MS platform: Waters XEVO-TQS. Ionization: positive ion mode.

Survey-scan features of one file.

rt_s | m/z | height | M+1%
973 | 579.604 | 1.4e7 | -
973 | 824.241 | 1.4e7 | -
973 | 578.708 | 1.4e7 | -
973 | 579.284 | 1.4e7 | -
973 | 579.028 | 1.4e7 | -
973 | 579.476 | 1.3e7 | -
973 | 576.724 | 1.3e7 | -
973 | 824.625 | 1.3e7 | -
973 | 824.305 | 1.3e7 | -
973 | 578.964 | 1.3e7 | -
973 | 824.369 | 1.3e7 | -
973 | 579.540 | 1.2e7 | -
973 | 579.348 | 1.2e7 | -
973 | 578.836 | 1.2e7 | -
973 | 824.433 | 1.2e7 | -
973 | 824.689 | 1.2e7 | -
973 | 552.464 | 1.1e7 | -
973 | 824.753 | 1.1e7 | -
973 | 824.113 | 1.1e7 | -
973 | 602.840 | 1.0e7 | -
973 | 579.668 | 1.0e7 | -
973 | 604.056 | 9.9e6 | -
973 | 822.193 | 9.8e6 | -
973 | 824.049 | 9.7e6 | -
973 | 824.817 | 9.6e6 | -
973 | 825.009 | 9.5e6 | -
973 | 604.184 | 9.4e6 | -
973 | 810.288 | 9.3e6 | -
973 | 604.120 | 9.2e6 | -
973 | 824.945 | 9.2e6 | -
973 | 849.780 | 9.1e6 | -
973 | 825.201 | 8.8e6 | -
973 | 603.800 | 8.8e6 | -
973 | 823.985 | 8.7e6 | -
973 | 824.881 | 8.5e6 | -
973 | 604.568 | 8.4e6 | -
973 | 604.312 | 8.2e6 | -
973 | 810.416 | 8.1e6 | -
973 | 825.521 | 8.0e6 | -
973 | 825.457 | 7.9e6 | -
973 | 604.248 | 7.9e6 | -
973 | 603.928 | 7.9e6 | -
973 | 823.921 | 7.5e6 | -
973 | 604.696 | 7.4e6 | -
973 | 838.579 | 7.4e6 | -
973 | 552.528 | 7.3e6 | -
973 | 825.393 | 7.3e6 | -
973 | 825.329 | 7.3e6 | -
973 | 579.796 | 7.2e6 | -
973 | 838.323 | 7.0e6 | -
973 | 838.387 | 6.9e6 | -
973 | 825.585 | 6.9e6 | -
973 | 825.137 | 6.8e6 | -
973 | 825.713 | 6.7e6 | -
973 | 810.864 | 6.6e6 | -
973 | 825.649 | 6.5e6 | -
973 | 836.850 | 6.2e6 | -
973 | 811.184 | 6.2e6 | -
977 | 850.164 | 5.1e7 | -
977 | 551.184 | 2.2e7 | -
977 | 551.248 | 2.1e7 | -
977 | 551.440 | 2.1e7 | -
977 | 550.992 | 1.9e7 | -
977 | 551.120 | 1.9e7 | -
977 | 603.480 | 1.8e7 | -
977 | 603.288 | 1.8e7 | -
977 | 550.928 | 1.7e7 | -
977 | 551.568 | 1.7e7 | -
977 | 603.032 | 1.7e7 | -
977 | 579.156 | 1.6e7 | -
977 | 551.632 | 1.5e7 | -
977 | 551.696 | 1.3e7 | -
977 | 578.900 | 1.2e7 | -
977 | 603.672 | 1.2e7 | -
977 | 579.220 | 1.2e7 | -
977 | 604.952 | 1.2e7 | -
977 | 579.412 | 1.2e7 | -
977 | 550.864 | 1.2e7 | -
977 | 824.177 | 1.2e7 | -
977 | 552.080 | 1.0e7 | -
977 | 604.824 | 9.8e6 | -
977 | 551.824 | 9.2e6 | -
977 | 551.888 | 9.0e6 | -
977 | 604.504 | 8.8e6 | -
977 | 603.864 | 8.5e6 | -
977 | 551.952 | 8.2e6 | -
977 | 604.760 | 8.1e6 | -
977 | 579.732 | 8.0e6 | -
977 | 603.992 | 7.9e6 | -
977 | 552.144 | 7.9e6 | -
977 | 552.208 | 7.8e6 | -
977 | 552.400 | 7.4e6 | -
977 | 552.016 | 7.2e6 | -
977 | 838.451 | 6.9e6 | -
977 | 602.776 | 6.8e6 | -
977 | 825.073 | 6.3e6 | -
977 | 604.632 | 6.3e6 | -
980 | 551.312 | 2.2e7 | -
980 | 551.504 | 1.9e7 | -
980 | 551.376 | 1.9e7 | -
980 | 551.056 | 1.8e7 | -
980 | 605.208 | 1.7e7 | -
980 | 605.144 | 1.6e7 | -
980 | 605.464 | 1.6e7 | -
980 | 605.272 | 1.5e7 | -
980 | 605.336 | 1.5e7 | -
980 | 605.400 | 1.4e7 | -
980 | 605.080 | 1.3e7 | -
980 | 605.592 | 1.3e7 | -
980 | 605.656 | 1.2e7 | -
980 | 550.800 | 1.1e7 | -
980 | 604.888 | 1.0e7 | -
980 | 551.760 | 9.5e6 | -
980 | 605.720 | 9.3e6 | -
980 | 552.272 | 8.3e6 | -
980 | 552.336 | 8.2e6 | -
980 | 605.784 | 6.9e6 | -
980 | 606.552 | 6.8e6 | -
980 | 838.707 | 6.5e6 | -
980 | 579.860 | 6.4e6 | -
983 | 605.528 | 1.3e7 | -
983 | 605.016 | 1.3e7 | -
983 | 605.848 | 8.6e6 | -
983 | 605.976 | 8.1e6 | -
983 | 605.912 | 7.5e6 | -
983 | 838.259 | 7.4e6 | -
983 | 606.168 | 7.4e6 | -
983 | 838.131 | 7.4e6 | -
983 | 838.515 | 7.0e6 | -
983 | 606.360 | 7.0e6 | -
983 | 839.091 | 6.3e6 | -
986 | 606.104 | 6.7e6 | -
986 | 606.040 | 6.5e6 | -
986 | 606.424 | 6.5e6 | -
989 | 606.488 | 6.5e6 | -
992 | 606.296 | 7.8e6 | -
992 | 606.232 | 6.5e6 | -
992 | 606.616 | 6.2e6 | -
1002 | 784.429 | 7.9e6 | -
1002 | 755.947 | 7.5e6 | -
1005 | 756.587 | 8.4e6 | -
1011 | 782.125 | 1.0e7 | -
1011 | 756.523 | 9.6e6 | -
1011 | 757.163 | 6.9e6 | -
1011 | 757.099 | 6.8e6 | -
1011 | 784.045 | 6.5e6 | -
1018 | 756.011 | 1.0e7 | -
1018 | 782.509 | 8.8e6 | -
1018 | 782.957 | 6.3e6 | -
1021 | 782.061 | 9.4e6 | -
1021 | 756.715 | 7.7e6 | -
1021 | 757.291 | 6.7e6 | -
1024 | 782.189 | 1.0e7 | -
1024 | 783.021 | 6.6e6 | -
1027 | 781.933 | 7.3e6 | -
1027 | 783.981 | 6.9e6 | -
1027 | 782.893 | 6.8e6 | -
1034 | 784.558 | 6.8e6 | -
1037 | 756.075 | 1.0e7 | -
1037 | 782.573 | 9.9e6 | -
1037 | 756.139 | 9.8e6 | -
1037 | 784.494 | 8.2e6 | -
1040 | 756.459 | 1.0e7 | -
1040 | 756.267 | 1.0e7 | -
1040 | 782.765 | 7.3e6 | -
1040 | 783.085 | 6.2e6 | -
1043 | 783.533 | 6.3e6 | -
1046 | 782.253 | 1.1e7 | -
1046 | 782.381 | 1.0e7 | -
1046 | 783.149 | 6.6e6 | -
1053 | 132.006 | 7.3e6 | -
1053 | 756.907 | 7.0e6 | -
1056 | 756.395 | 1.0e7 | -
1056 | 784.173 | 7.4e6 | -
1059 | 782.445 | 1.0e7 | -
1059 | 756.843 | 6.9e6 | -
1062 | 784.750 | 7.0e6 | -
1062 | 781.869 | 6.6e6 | -
1062 | 125.284 | 6.5e6 | -
1068 | 784.365 | 9.6e6 | -
1068 | 756.203 | 9.5e6 | -
1068 | 784.110 | 8.6e6 | -
1068 | 782.829 | 7.1e6 | -
1068 | 783.213 | 6.3e6 | -
1072 | 246.668 | 7.9e6 | -
1072 | 781.997 | 7.8e6 | -
1072 | 755.883 | 6.7e6 | -
1075 | 756.331 | 1.2e7 | -
1075 | 784.237 | 8.2e6 | -
1075 | 132.070 | 6.9e6 | -
1078 | 247.244 | 9.6e6 | -
1078 | 756.651 | 8.9e6 | -
1081 | 136.040 | 4.5e7 | -
1081 | 784.302 | 7.9e6 | -
1081 | 784.621 | 7.0e6 | -
1081 | 784.686 | 6.5e6 | -
1084 | 132.326 | 7.1e6 | -
1084 | 279.253 | 6.4e6 | -
1087 | 136.360 | 2.7e7 | -
1087 | 135.527 | 8.1e6 | -
